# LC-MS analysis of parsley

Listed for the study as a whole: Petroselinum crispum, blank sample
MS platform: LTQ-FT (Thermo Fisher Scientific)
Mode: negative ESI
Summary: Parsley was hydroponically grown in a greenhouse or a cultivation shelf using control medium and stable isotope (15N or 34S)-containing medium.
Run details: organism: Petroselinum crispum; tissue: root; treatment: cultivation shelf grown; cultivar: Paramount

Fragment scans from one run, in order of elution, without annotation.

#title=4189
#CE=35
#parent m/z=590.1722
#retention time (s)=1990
m/e int
371.0964 641
389.1849 1787
427.2623 641
445.3374 645
461.1865 10000
506.1474 486
514.1078 504
524.1248 1909
535.8707 411
572.1878 1316

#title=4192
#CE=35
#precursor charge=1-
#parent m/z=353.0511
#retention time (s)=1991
m/e int
140.9559 3030
167.0153 4834
184.9961 4756
202.9841 10000

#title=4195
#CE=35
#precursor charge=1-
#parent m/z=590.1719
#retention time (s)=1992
m/e int
389.2437 4077
390.1426 1470
427.3027 3015
445.3181 2240
461.2021 10000
524.2711 3318
528.2053 1514
546.2740 3328
556.4241 1877
571.3931 1560

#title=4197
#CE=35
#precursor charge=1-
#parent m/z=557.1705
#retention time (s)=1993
m/e int
301.2096 515
349.0639 2632
435.2086 645
510.7208 756
513.3402 10000
539.1262 651

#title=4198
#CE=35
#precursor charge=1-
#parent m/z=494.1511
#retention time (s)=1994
m/e int
149.1017 2079
190.8893 1015
331.3048 825
407.2342 853
422.1246 2216
431.2400 10000
448.3358 3679
450.1266 2311
475.2820 1969
476.3864 1034

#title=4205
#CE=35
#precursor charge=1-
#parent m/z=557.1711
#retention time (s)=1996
m/e int
349.0013 2341
376.3686 493
511.0679 1143
513.3464 10000
539.0473 1183

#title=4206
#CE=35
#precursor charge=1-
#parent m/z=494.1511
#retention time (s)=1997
m/e int
148.9730 1487
293.0539 2607
331.1315 751
332.3200 765
431.2989 10000
448.2668 3408
449.2973 1840
450.2450 1810
463.3996 960
475.3808 3242

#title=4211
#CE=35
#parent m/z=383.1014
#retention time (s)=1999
m/e int
120.8927 10000
203.0389 1820
219.9719 770
221.0999 8481
293.1840 971
315.2582 596
323.1602 8120
337.2189 2086
338.3076 728
366.2959 570

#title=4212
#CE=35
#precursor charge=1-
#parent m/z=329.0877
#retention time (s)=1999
m/e int
166.9730 8628
180.9584 1152
208.9908 10000
239.1367 1235
269.0963 3733

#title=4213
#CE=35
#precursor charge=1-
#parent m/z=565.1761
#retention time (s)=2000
m/e int
322.9236 10000
385.4244 4624
431.2362 2788
475.2855 7222
493.2053 3665
520.2596 6470
521.1943 5347
521.9767 6968
523.4373 2864
547.2771 4526

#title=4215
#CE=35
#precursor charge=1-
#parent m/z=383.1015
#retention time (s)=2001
m/e int
120.9154 10000
202.9873 1903
221.0434 4192
323.1307 3350
337.2770 1282
364.2720 476
365.1852 640

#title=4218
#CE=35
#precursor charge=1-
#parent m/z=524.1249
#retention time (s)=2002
m/e int
175.1469 2139
193.0185 1785
343.3758 1686
361.3513 2925
379.4011 2286
461.2914 8638
484.3122 6763
487.3480 2308
505.3200 5610
506.4379 10000

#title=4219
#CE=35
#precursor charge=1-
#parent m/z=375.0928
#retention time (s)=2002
m/e int
172.9875 3301
194.9430 2690
198.0103 4124
213.0522 9326
258.1961 1890
259.1725 4211
312.1776 1699
327.2453 6870
357.1483 8062
360.1827 10000

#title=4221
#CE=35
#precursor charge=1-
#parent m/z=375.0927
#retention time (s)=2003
m/e int
110.8625 6558
173.0650 5674
213.0396 10000
257.1920 2622
259.0379 6333
315.1960 4243
327.1362 8501
331.2397 5034
357.2906 5933
360.1712 9478

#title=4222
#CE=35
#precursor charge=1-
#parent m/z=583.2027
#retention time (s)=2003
m/e int
241.1270 3892
403.3201 1328
407.4086 2957
486.5057 2072
507.7415 10000
522.3671 1372
537.9196 7646
565.2752 2428
566.4169 1924
575.2778 2434

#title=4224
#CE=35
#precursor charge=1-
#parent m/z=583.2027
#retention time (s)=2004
m/e int
377.3264 8315
538.9682 10000
541.3407 1185
566.6312 524
567.3911 573

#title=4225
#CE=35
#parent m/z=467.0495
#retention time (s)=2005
m/e int
381.1722 4944
423.1125 10000
431.3495 1263
449.2093 436

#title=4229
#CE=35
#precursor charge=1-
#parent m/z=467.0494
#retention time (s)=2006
m/e int
381.1786 4917
423.1278 10000
431.2789 630

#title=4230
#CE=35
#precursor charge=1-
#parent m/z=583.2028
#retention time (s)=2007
m/e int
242.9667 501
377.3298 10000
538.5533 3452
539.1786 9160
541.3204 612

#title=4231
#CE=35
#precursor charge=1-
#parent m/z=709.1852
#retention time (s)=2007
m/e int
665.2749 10000

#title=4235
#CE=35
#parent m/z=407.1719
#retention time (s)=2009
m/e int
203.0742 10000
241.0412 1111
347.1220 680
361.1034 4233
389.0540 571

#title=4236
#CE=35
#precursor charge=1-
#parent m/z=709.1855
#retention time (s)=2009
m/e int
665.2704 10000

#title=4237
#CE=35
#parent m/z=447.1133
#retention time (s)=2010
m/e int
134.9676 609
152.9671 10000
233.2419 486
240.8471 630
242.2551 663
267.1845 1782
283.0605 1398
293.1344 1086
401.2244 819
403.2893 1448

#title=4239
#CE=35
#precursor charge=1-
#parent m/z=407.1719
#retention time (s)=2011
m/e int
203.0973 10000
347.2611 568
361.2276 3186
389.2852 839

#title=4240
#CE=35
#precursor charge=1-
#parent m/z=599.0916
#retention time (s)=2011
m/e int
391.1482 465
513.2216 4604
555.2114 10000

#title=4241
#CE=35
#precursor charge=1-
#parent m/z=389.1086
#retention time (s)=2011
m/e int
227.0259 497
343.1831 10000
371.3002 589

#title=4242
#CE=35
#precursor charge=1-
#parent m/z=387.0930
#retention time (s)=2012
m/e int
163.0355 900
207.0349 3516
210.0832 845
225.1660 6670
241.0628 752
267.2203 746
299.8038 592
341.1181 10000
343.1096 1074
369.0724 2266

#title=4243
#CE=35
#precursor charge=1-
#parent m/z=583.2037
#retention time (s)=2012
m/e int
241.0574 4194
375.3165 10000
379.2396 9824
407.4059 7188
445.2972 4124
507.2393 3552
519.1748 3787
536.8744 7339
539.2261 7983
565.4556 9214

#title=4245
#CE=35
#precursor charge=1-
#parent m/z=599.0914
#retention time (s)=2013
m/e int
513.1714 4185
555.1810 10000

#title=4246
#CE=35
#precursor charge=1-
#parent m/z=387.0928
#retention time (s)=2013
m/e int
163.0252 759
207.1301 1249
210.0196 784
225.1117 8052
341.2539 10000
343.1873 624
369.0389 1125

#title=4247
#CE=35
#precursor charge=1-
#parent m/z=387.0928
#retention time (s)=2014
m/e int
343.1113 10000

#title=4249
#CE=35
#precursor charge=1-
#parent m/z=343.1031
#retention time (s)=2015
m/e int
120.9470 560
122.9679 689
124.0083 2625
138.9126 10000
180.9457 1332
203.0019 1394
223.1397 3606
283.1874 2196
299.1854 533

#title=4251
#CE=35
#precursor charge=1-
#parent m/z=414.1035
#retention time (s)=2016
m/e int
135.9756 5786
208.0947 598
234.0714 1505
252.0639 10000
396.1194 2549

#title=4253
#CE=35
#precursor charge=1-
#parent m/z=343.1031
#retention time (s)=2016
m/e int
121.0096 839
139.0234 10000
149.0384 517
180.9927 1317
203.0508 2354
223.0612 3022
283.1519 1897

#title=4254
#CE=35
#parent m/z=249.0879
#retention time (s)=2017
m/e int
139.0609 420
187.0156 539
203.1410 10000
205.0439 1326
231.1080 984

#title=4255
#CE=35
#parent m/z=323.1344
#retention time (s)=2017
m/e int
100.9817 5933
112.9612 9175
118.9700 10000
130.9499 4553
142.9570 7134
161.0335 5269
178.9397 4556
277.1042 2720
278.9894 1948
305.1096 2258

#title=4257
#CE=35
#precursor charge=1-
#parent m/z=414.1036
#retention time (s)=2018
m/e int
136.0054 5884
137.0224 483
208.1358 815
234.0628 2139
252.0670 10000
396.1411 2003

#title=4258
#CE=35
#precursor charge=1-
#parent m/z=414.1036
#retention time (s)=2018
m/e int
135.9888 5854
136.9793 882
208.0724 627
234.0114 1678
252.0733 10000
253.1576 2000
396.1497 2444
397.1898 581

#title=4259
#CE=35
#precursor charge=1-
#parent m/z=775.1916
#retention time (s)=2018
m/e int
343.2460 10000
387.0733 1481
422.1774 1761
551.1328 1342
593.0530 1250
604.9576 1525
728.9359 1957
731.3110 4539
756.4318 3333
757.5601 4705

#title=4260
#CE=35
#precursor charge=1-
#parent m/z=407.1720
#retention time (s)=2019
m/e int
203.0569 10000
204.1183 9780
278.1562 649
308.3204 693
346.3574 416
362.2259 1787
364.3569 792
390.4743 1335
398.7076 1034

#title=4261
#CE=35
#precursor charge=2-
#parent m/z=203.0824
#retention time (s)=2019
m/e int
115.9251 3174
142.0530 1454
159.0320 10000
186.0905 809

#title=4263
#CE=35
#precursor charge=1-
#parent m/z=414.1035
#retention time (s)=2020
m/e int
135.9748 5352
137.0184 880
208.0390 454
234.0334 1818
252.0575 10000
253.0399 1476
396.1085 2404
397.2261 576

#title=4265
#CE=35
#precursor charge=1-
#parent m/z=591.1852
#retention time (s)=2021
m/e int
179.1492 7183
294.9667 1109
348.8883 2075
387.2506 731
411.2188 10000
531.1203 2979
547.3334 1821
561.4539 915
571.8080 1069
573.3120 8120

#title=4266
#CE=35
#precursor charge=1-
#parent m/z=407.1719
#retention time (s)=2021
m/e int
181.9960 712
204.2166 10000
210.0757 824
262.1411 830
348.1242 2141
362.3416 1849
364.3201 1415
374.1706 724
385.7561 1780
390.2569 2505

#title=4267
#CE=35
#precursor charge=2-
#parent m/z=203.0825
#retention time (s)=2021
m/e int
116.0599 3213
142.0144 1236
159.0317 10000
186.1582 890

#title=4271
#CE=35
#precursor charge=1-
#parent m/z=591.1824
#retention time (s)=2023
m/e int
179.0639 8184
387.1287 2275
411.3588 10000
419.2180 3325
449.1403 2328
473.3130 1669
531.2883 2396
547.1921 3862
559.3309 1398
573.2367 4106

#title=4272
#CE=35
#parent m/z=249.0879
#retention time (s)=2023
m/e int
203.1635 10000
221.2402 494
231.0910 2181

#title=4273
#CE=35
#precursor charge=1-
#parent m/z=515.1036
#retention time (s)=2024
m/e int
166.9831 782
184.9868 10000
353.2722 861
435.2026 6777
450.3710 1030
469.1403 2372
471.3172 1826
479.3875 725
496.1425 2122
497.3737 1740

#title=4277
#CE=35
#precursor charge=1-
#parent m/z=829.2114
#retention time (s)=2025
m/e int
334.2496 1615
383.2072 2001
414.2255 10000
462.7733 4292
537.0562 5088
624.2404 4448
665.6938 2400
666.3314 3040
713.1398 2241
785.5922 1614

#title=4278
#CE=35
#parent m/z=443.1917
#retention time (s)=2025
m/e int
142.8830 4189
158.9204 2854
160.9404 4500
178.9765 1724
189.1090 3547
219.0072 3711
237.1431 3010
263.1403 2163
281.1588 4448
425.1909 10000

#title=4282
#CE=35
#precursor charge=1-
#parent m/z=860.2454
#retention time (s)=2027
m/e int
414.3077 3108
499.1095 3301
514.7761 2913
683.2053 2228
697.4714 7578
698.2954 10000
739.2892 3342
756.4999 2610
816.4023 6904
842.6755 3901

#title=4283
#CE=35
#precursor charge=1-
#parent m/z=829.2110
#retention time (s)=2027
m/e int
382.9119 7305
414.2323 6499
467.0815 10000
537.2846 4026
665.8162 5332
679.4274 6890
738.2539 4060
772.4629 7529
784.8379 5088
792.4034 6748

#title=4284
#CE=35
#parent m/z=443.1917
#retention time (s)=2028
m/e int
143.1031 3975
161.0213 4011
189.0023 6128
219.0490 7471
237.0776 10000
263.1867 3411
281.2272 3943
397.2609 2939
399.1762 2947
425.1928 7725

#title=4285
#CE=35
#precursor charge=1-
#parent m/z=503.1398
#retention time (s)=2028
m/e int
443.4059 503
457.2132 10000
458.3586 770
459.2551 1530
466.9680 1086
484.4688 668
485.2823 1449

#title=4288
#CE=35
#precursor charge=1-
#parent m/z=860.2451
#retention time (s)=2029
m/e int
392.2271 1425
445.5201 1692
697.3983 10000
698.3275 3635
735.7371 1740
738.3072 2098
773.6109 2571
815.3981 2908
816.2981 2593
842.2086 2585

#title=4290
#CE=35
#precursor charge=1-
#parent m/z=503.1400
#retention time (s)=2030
m/e int
175.9413 637
245.1029 466
323.1018 598
413.2693 556
422.9406 801
445.2827 748
455.3500 1060
457.2582 10000
459.1150 1196
467.2203 3474

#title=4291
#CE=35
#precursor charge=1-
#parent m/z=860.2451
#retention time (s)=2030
m/e int
445.1457 5483
470.3484 3721
534.2805 3438
538.6617 6675
567.2108 3062
632.3506 3005
699.4282 7344
813.0920 3748
817.2330 5342
843.6317 10000

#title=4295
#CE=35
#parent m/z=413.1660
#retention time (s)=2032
m/e int
136.1164 7339
208.2567 1021
234.0812 3242
243.0359 1429
252.1984 10000
256.9936 570
291.3398 650
367.3050 1277
394.9439 1231
396.0994 4531

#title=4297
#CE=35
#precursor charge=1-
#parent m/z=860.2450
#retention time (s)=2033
m/e int
499.2933 3159
571.4924 2910
698.1556 9951
715.4206 3818
732.5633 4470
755.6556 3850
816.2040 4707
825.1497 2954
838.9531 6177
842.5641 10000

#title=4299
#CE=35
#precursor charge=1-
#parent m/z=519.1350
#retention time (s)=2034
m/e int
213.1211 874
217.0919 746
357.2271 10000
387.4528 792
445.3011 994
475.3343 4561
477.3782 873
481.3976 764
499.4003 1104
501.3980 3918

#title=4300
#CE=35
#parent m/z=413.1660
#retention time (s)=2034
m/e int
118.1592 764
136.0875 5581
136.8776 1273
221.0552 776
234.0062 1755
241.1806 1921
243.0978 1166
252.0663 10000
367.1697 9639
396.2034 6660

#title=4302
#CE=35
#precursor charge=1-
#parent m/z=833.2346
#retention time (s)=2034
m/e int
445.2941 10000
563.1409 458
669.4795 906
788.7981 1193
789.4890 1161
793.5427 533
815.2944 1063

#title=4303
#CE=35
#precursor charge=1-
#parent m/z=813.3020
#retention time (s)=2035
m/e int
445.2010 10000
540.5993 994
560.3882 785
684.2307 716
685.5047 1070
723.3607 1737
727.1295 1151
733.5181 1036
769.2629 2830
795.3073 8672

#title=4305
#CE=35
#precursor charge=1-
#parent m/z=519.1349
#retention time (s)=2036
m/e int
195.0542 1161
341.2366 638
357.2352 10000
430.9397 961
445.1100 992
461.2347 649
475.1561 7437
483.0148 674
500.4323 880
501.3281 1964

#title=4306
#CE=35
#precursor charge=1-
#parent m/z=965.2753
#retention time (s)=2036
m/e int
473.0748 2354
475.1260 10000
481.2693 3232
497.4448 1289
518.6200 2378
519.3146 1469
696.3842 2515
775.4520 2490
848.1013 1401
920.5610 1792

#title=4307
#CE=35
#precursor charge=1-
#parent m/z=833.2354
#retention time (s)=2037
m/e int
445.3594 10000
446.2110 413
497.1334 936
516.2535 1031
563.5737 525
660.2999 609
669.4282 778
788.0700 889
789.3832 2510
814.5711 773

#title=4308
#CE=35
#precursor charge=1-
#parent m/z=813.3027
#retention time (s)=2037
m/e int
323.1394 1239
351.2836 1057
383.3446 1965
445.3281 10000
651.2857 2388
751.0389 1168
786.4438 1112
792.6716 1036
794.1855 1841
795.4982 6445

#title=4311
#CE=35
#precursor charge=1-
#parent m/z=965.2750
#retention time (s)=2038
m/e int
444.6534 3877
475.3011 10000
511.8879 1489
518.8344 2686
767.4327 1798
802.3249 1743
911.1819 1847
920.1678 1096
921.5063 972
946.6790 2849

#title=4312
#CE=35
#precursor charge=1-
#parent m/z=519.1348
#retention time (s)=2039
m/e int
340.2924 1283
341.0909 873
346.1553 696
357.2256 3135
358.3169 8433
460.4712 911
475.8087 4111
476.4572 10000
501.4201 1351
502.3723 1665

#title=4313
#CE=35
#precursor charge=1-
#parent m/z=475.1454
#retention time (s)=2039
m/e int
139.0397 595
223.1444 413
283.1620 675
343.1693 3040
415.2617 1031
433.2621 10000

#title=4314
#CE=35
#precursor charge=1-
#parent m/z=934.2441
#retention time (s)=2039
m/e int
414.3978 4480
488.2510 10000
643.3531 8667
733.2720 6631
837.8862 5146
848.4011 4080
888.1290 4070
890.3553 4243
903.7183 7271
915.3754 4851

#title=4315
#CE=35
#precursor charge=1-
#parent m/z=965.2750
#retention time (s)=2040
m/e int
313.8691 5190
390.2869 5181
475.2218 9209
476.2988 6240
519.3983 10000
576.6166 5430
668.4219 5073
714.6126 3799
831.6198 3838
920.4144 7612

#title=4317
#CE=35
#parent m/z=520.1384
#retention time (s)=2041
m/e int
178.1402 635
182.2027 864
357.4155 3228
358.2566 2771
399.3560 630
430.4272 649
457.1432 1665
462.3788 1375
476.1927 10000
502.0486 2460

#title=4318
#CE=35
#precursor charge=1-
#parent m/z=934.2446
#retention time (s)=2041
m/e int
438.1546 2393
445.3531 1782
446.1541 1871
533.2459 2166
607.3478 4126
742.7498 1908
848.2786 7485
888.9428 1838
889.9713 10000
916.5718 2920

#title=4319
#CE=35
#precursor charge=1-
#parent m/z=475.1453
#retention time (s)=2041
m/e int
139.0291 497
223.0894 413
283.1812 466
343.1089 2759
415.2368 865
433.1969 10000

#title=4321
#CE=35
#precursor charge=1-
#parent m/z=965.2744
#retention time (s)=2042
m/e int
433.1036 1525
475.3181 10000
476.3011 1731
519.1635 4448
535.0269 1790
571.4775 2412
695.9732 1769
877.4622 1960
888.1783 2284
923.0204 1088

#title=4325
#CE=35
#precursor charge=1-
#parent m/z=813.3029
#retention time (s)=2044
m/e int
445.3634 847
471.2894 1123
590.2975 814
652.3318 1035
680.3238 944
681.4379 2610
699.3613 1768
778.4049 4031
795.6445 3455
796.4423 10000

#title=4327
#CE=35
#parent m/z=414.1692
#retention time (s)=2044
m/e int
135.9521 5400
208.0963 461
233.9649 1595
252.0435 10000
368.3101 1089
396.1738 2151

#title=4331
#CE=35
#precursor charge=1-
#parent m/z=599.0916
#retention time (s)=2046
m/e int
513.2097 3872
555.1904 10000

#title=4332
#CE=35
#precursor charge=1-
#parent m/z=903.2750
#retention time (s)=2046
m/e int
445.2417 10000
884.7299 438

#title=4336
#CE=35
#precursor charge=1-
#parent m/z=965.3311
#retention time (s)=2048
m/e int
433.1567 1015
445.0998 5054
475.2853 10000
518.1275 719
518.9413 4380
631.4122 749
795.3954 731
902.3055 640
942.3398 735
946.6205 1025

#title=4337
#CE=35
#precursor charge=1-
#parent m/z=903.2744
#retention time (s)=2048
m/e int
445.2095 10000

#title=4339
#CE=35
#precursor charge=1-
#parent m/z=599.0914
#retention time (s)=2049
m/e int
513.2031 4524
555.1920 10000

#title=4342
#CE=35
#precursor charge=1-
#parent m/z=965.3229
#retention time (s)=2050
m/e int
444.8137 3276
445.4403 2056
475.2390 10000
518.1191 828
519.2707 2729
873.0222 737
883.3453 1418
903.5898 879
920.3382 1149
946.8188 1460

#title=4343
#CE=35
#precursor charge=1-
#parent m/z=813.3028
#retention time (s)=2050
m/e int
445.3096 2974
446.2086 6929
523.1902 2291
551.1277 2656
606.2333 3059
754.4972 1892
770.7152 3921
778.1544 2096
795.5781 5503
796.4584 10000

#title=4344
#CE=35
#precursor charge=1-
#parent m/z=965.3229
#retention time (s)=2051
m/e int
476.0453 8447
520.2150 4871
639.4049 6284
715.6233 2135
806.0883 5107
828.7109 2239
886.3834 4502
928.0156 10000
948.8271 1580
951.5351 1689

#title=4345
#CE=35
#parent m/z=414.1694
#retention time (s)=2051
m/e int
136.0278 5464
137.0408 405
208.0099 673
234.0656 1794
252.0535 10000
368.2022 2144
396.0999 2123

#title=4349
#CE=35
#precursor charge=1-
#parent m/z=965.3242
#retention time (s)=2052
m/e int
446.3896 4995
475.2925 10000
476.2015 9248
727.1959 2262
801.4400 3792
806.1796 2321
864.5770 3059
901.0384 2837
907.1537 7065
930.4269 4260

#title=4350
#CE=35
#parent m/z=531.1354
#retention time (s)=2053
m/e int
193.1056 10000
217.0484 2322
277.1177 4167
319.0958 4167
337.2294 9932
445.3057 1880
473.2997 1260
487.4450 1432
501.3179 2472
513.3664 1132

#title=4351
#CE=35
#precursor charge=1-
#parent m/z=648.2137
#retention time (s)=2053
m/e int
375.2045 553
445.1566 10000
454.0958 869
488.2701 514
585.2007 621
602.2169 427
603.5412 417

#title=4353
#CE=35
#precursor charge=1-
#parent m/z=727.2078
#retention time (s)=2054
m/e int
565.2573 10000

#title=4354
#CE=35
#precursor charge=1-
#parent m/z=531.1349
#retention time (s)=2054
m/e int
175.0134 1428
193.0500 6099
217.0619 1801
277.0812 3096
319.1439 3083
337.2168 10000
473.3015 887
487.2017 1738
501.2590 3164
513.2269 1429

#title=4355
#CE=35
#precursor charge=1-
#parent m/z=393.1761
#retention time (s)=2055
m/e int
160.8200 538
179.0386 6284
277.1355 1831
347.1425 10000
375.2187 540

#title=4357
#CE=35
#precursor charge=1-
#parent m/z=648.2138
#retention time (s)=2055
m/e int
445.3145 10000
516.5337 418
519.0874 478
603.9496 479
630.4940 471

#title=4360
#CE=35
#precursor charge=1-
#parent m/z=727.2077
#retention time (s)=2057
m/e int
565.2523 10000

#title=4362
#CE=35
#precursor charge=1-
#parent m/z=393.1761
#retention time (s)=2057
m/e int
142.9986 639
161.0198 544
178.9214 7158
277.2452 801
347.1125 10000
375.2855 618

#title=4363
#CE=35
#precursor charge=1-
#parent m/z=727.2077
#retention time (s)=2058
m/e int
565.2950 10000
566.3234 2881

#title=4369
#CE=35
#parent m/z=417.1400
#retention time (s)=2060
m/e int
142.9102 485
148.9958 1329
160.8683 456
220.8266 1371
293.0753 1644
311.0312 10000

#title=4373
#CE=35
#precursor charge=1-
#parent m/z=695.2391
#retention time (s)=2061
m/e int
485.3113 687
597.6037 523
649.3806 10000
650.4617 565
651.3418 2512
675.7238 698
676.4883 956

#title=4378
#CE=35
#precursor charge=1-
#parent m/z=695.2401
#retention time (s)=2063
m/e int
327.2826 475
487.1935 428
533.0056 533
644.3112 859
649.2496 10000
650.8401 1364
651.4888 4023
677.3697 1830

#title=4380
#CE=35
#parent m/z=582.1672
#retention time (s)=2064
m/e int
370.2964 5073
429.2750 4368
466.2786 3276
485.1285 3225
536.5035 3960
537.6715 3901
551.8591 10000
559.9728 5928
563.4623 8726
564.3921 6162

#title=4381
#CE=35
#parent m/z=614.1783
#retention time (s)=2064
m/e int
457.3976 2534
458.2071 2363
493.1296 4924
494.1743 2959
499.3123 1692
548.3402 1523
567.7985 1775
570.2696 1411
578.1105 2341
596.3154 10000

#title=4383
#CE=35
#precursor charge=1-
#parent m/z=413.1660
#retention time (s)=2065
m/e int
367.2309 10000

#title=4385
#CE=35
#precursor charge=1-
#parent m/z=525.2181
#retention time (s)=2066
m/e int
167.0395 1039
195.0975 1488
315.1104 2390
345.2195 1238
363.1918 10000
445.2228 1460
463.2458 1481
465.3273 1168
481.3392 2603
507.4101 3564

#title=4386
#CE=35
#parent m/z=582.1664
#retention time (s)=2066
m/e int
414.3407 4551
450.1832 6841
478.2770 2695
490.1781 4583
492.3049 2908
522.3701 4026
538.4283 5220
552.5413 2837
564.2542 10000
573.1667 3831

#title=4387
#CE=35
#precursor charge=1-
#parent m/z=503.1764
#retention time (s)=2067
m/e int
174.9022 3167
193.0443 1472
379.0938 3430
397.1065 10000
417.1237 4507
441.4357 1631
443.3273 7588
459.3086 3640
461.2718 7441
485.3711 6265

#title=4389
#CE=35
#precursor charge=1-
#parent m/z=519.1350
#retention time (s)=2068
m/e int
306.0790 1862
343.3309 945
357.1656 5972
434.9789 1020
461.4273 1071
467.2613 1293
473.4150 1262
475.2983 3640
485.0587 740
501.2248 10000

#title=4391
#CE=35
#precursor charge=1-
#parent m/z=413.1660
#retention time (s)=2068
m/e int
367.2710 10000

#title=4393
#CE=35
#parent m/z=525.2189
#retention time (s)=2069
m/e int
166.9485 2561
195.0502 2439
208.9931 971
315.2622 1663
345.1163 900
363.1772 10000
445.3063 941
481.1804 1060
495.4798 684
507.1841 2119

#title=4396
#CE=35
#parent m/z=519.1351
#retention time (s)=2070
m/e int
172.0233 1326
306.0228 1887
343.3276 1940
435.2470 1498
439.4390 1472
441.2856 1100
467.0924 2324
473.2099 1564
475.2864 3462
501.0835 10000

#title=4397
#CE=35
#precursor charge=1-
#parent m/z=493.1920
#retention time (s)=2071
m/e int
148.9263 2427
163.1566 1035
187.1997 912
272.1137 973
331.1003 6807
341.3029 10000
433.2850 1932
447.2857 2202
449.3291 2583
475.1518 1945

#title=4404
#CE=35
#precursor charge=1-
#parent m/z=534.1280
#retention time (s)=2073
m/e int
308.3828 3108
328.1352 3311
338.3159 4863
360.3124 3811
372.1695 3188
445.1649 2754
488.2542 4355
490.3010 10000
503.9176 3640
516.0558 5366

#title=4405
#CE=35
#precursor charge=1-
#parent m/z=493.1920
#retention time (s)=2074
m/e int
148.9219 2747
191.0533 3601
250.9312 3088
271.0143 1882
331.1747 9678
341.1601 10000
391.1666 1982
447.0568 1771
449.3058 4004
475.2636 4021

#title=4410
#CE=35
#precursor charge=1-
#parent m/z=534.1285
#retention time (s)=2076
m/e int
190.1645 2052
233.9651 4541
343.3313 2651
350.9899 2671
359.4432 3862
372.0928 2700
375.4598 2092
488.1277 8057
490.1695 10000
516.4368 6313

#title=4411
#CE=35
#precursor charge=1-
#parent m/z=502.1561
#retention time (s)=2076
m/e int
158.1033 10000
299.1795 3601
325.2265 2466
364.0720 2708
415.2939 2374
456.3427 2366
458.3066 4980
466.1330 2087
483.3625 7344
484.0832 2026

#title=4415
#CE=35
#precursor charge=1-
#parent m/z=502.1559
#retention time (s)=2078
m/e int
157.9824 7769
164.9657 1610
201.8178 10000
299.0604 1626
306.0785 4346
354.2467 2979
416.4796 2000
458.2032 8701
483.2962 2494
484.3972 4822

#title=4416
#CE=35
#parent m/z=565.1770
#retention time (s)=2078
m/e int
357.1542 10000
402.8094 427

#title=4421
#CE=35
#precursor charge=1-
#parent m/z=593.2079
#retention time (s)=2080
m/e int
391.1341 1189
434.2710 1218
435.2880 1270
459.0247 467
473.2455 490
485.3403 578
505.6736 471
547.3860 10000
549.3791 2744
575.4772 692
